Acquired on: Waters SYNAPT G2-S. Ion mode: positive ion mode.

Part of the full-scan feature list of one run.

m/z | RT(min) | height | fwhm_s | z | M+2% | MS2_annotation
231.913 | 0.64 | 1.5e3 | 5 | 1 | - |
182.961 | 0.66 | 1.2e5 | 5 | - | - |
184.959 | 0.66 | 3.5e4 | 5 | - | - |
183.962 | 0.66 | 3.2e4 | 5 | - | - |
223.987 | 0.66 | 1.4e4 | 5 | - | - |
110.008 | 0.66 | 1.3e4 | 5 | - | - |
198.938 | 0.66 | 1.0e4 | 5 | 1 | 17 |
336.920 | 0.66 | 5.9e3 | 4 | - | - |
138.971 | 0.66 | 5.3e3 | 4 | - | - |
225.985 | 0.66 | 4.8e3 | 5 | - | - |
224.988 | 0.66 | 4.2e3 | 5 | - | - |
200.971 | 0.66 | 4.1e3 | 5 | - | - |
214.912 | 0.66 | 4.0e3 | 5 | - | - |
154.966 | 0.66 | 3.9e3 | 5 | - | - |
68.982 | 0.66 | 3.8e3 | 5 | - | - |
66.018 | 0.66 | 3.3e3 | 5 | 1 | 24 |
213.914 | 0.66 | 2.9e3 | 5 | - | - |
383.926 | 0.66 | 2.7e3 | 4 | - | - |
111.009 | 0.66 | 2.4e3 | 5 | - | - |
186.956 | 0.66 | 2.4e3 | 4 | - | - |
112.005 | 0.66 | 2.4e3 | 5 | - | - |
224.939 | 0.66 | 2.0e3 | 5 | - | - |
156.964 | 0.66 | 2.0e3 | 5 | - | - |
84.959 | 0.66 | 1.8e3 | 11 | - | - |
82.013 | 0.66 | 1.8e3 | 5 | - | - |
224.902 | 0.66 | 1.6e3 | 5 | - | - |
222.904 | 0.69 | 2.8e3 | 4 | - | - |
188.175 | 0.71 | 1.7e3 | 4 | - | - |
104.106 | 0.79 | 1.6e4 | 7 | - | - |
286.137 | 0.79 | 1.5e4 | 5 | - | - |
399.141 | 0.79 | 1.7e3 | 7 | - | - |
203.051 | 0.82 | 9.2e3 | 5 | - | - |
381.104 | 0.85 | 3.4e3 | 9 | - | - |
381.076 | 0.88 | 3.5e5 | 7 | 1 | 9 |
365.102 | 0.88 | 9.0e4 | 7 | 1 | 2 |
543.128 | 0.88 | 1.8e4 | 7 | 1 | - |
263.014 | 0.88 | 5.9e3 | 6 | - | - |
527.153 | 0.88 | 3.3e3 | 9 | - | - |
631.142 | 0.88 | 2.5e3 | 6 | - | - |
335.071 | 0.88 | 2.2e3 | 9 | 1 | - |
127.038 | 0.88 | 1.7e3 | 8 | - | - |
336.946 | 0.93 | 1.8e3 | 7 | - | - |
298.989 | 0.95 | 4.3e3 | 7 | - | - |
283.016 | 0.95 | 3.4e3 | 5 | - | - |
308.088 | 0.95 | 3.4e3 | 11 | - | - |
98.983 | 0.95 | 3.2e3 | 10 | - | - |
173.019 | 0.95 | 2.0e3 | 7 | - | - |
179.047 | 0.95 | 1.4e3 | 11 | - | - |
247.056 | 0.95 | 1.4e3 | 7 | - | - |
233.025 | 0.99 | 1.4e3 | 11 | - | - |
247.040 | 1.03 | 1.2e4 | 17 | 1 | - |
229.030 | 1.05 | 1.7e3 | 23 | - | - |
337.086 | 1.13 | 2.2e3 | 8 | 1 | - |
321.112 | 1.13 | 1.7e3 | 5 | - | - |
348.067 | 1.16 | 6.8e3 | 5 | 1 | - |
346.043 | 1.16 | 5.3e3 | 4 | - | - |
261.056 | 1.16 | 4.8e3 | 16 | 1 | - |
451.044 | 1.16 | 3.6e3 | 5 | 1 | - |
330.070 | 1.16 | 2.9e3 | 4 | - | - |
136.061 | 1.16 | 2.6e3 | 5 | - | - |
277.029 | 1.16 | 1.4e3 | 11 | 1 | - |
308.089 | 1.18 | 4.3e4 | 4 | 1 | 6 |
179.047 | 1.18 | 1.9e4 | 6 | - | - |
233.057 | 1.18 | 5.3e3 | 7 | - | - |
162.021 | 1.18 | 3.6e3 | 6 | - | - |
361.009 | 1.18 | 1.5e3 | 6 | - | - |
76.021 | 1.18 | 1.4e3 | 6 | - | - |
192.931 | 1.21 | 1.7e3 | 19 | - | - |
201.954 | 1.32 | 7.2e3 | 14 | 1 | - |
393.979 | 1.32 | 5.2e3 | 8 | 1 | - |
215.014 | 1.32 | 5.0e3 | 9 | 1 | - |
437.975 | 1.32 | 1.7e3 | 8 | - | - |
423.004 | 1.32 | 1.5e3 | 8 | - | - |
438.977 | 1.32 | 1.4e3 | 7 | 1 | 23 |
136.930 | 1.46 | 1.4e3 | 51 | - | - |
121.064 | 1.49 | 6.8e3 | 7 | 1 | - | C8H9O+
308.086 | 1.53 | 4.2e3 | 7 | 1 | - |
307.080 | 1.56 | 1.2e4 | 9 | 2 | - |
130.049 | 1.56 | 5.6e3 | 9 | 1 | - |
355.071 | 1.56 | 5.1e3 | 8 | 1 | 10 |
613.153 | 1.56 | 4.4e3 | 8 | 1 | 19 |
484.112 | 1.56 | 3.8e3 | 8 | 1 | 9 |
298.567 | 1.56 | 2.8e3 | 9 | 2 | - |
275.564 | 1.56 | 2.5e3 | 9 | 2 | - |
268.102 | 1.83 | 1.8e3 | 5 | 1 | - |
136.061 | 1.84 | 2.0e3 | 6 | - | - |
152.055 | 2.07 | 2.9e3 | 8 | 1 | - | C5H6N5O+
162.054 | 2.13 | 1.8e3 | 6 | - | - |
160.074 | 2.15 | 4.6e3 | 6 | 1 | - | C10H10NO+
176.069 | 2.15 | 3.5e3 | 6 | 1 | - | C10H10NO2+
204.064 | 2.15 | 2.4e3 | 6 | 1 | - |
97.968 | 2.28 | 1.7e3 | 36 | - | - |
275.108 | 2.36 | 1.4e3 | 4 | 1 | - |
275.108 | 2.49 | 2.4e3 | 4 | 1 | - |
287.107 | 2.73 | 7.2e3 | 5 | 1 | 3 |
538.122 | 2.73 | 4.1e3 | 5 | 1 | - |
120.080 | 2.75 | 1.2e4 | 4 | - | - |
251.137 | 2.75 | 8.9e3 | 5 | - | - |
249.121 | 2.75 | 2.6e3 | 5 | 1 | - |
180.086 | 2.75 | 2.4e3 | 4 | - | - |
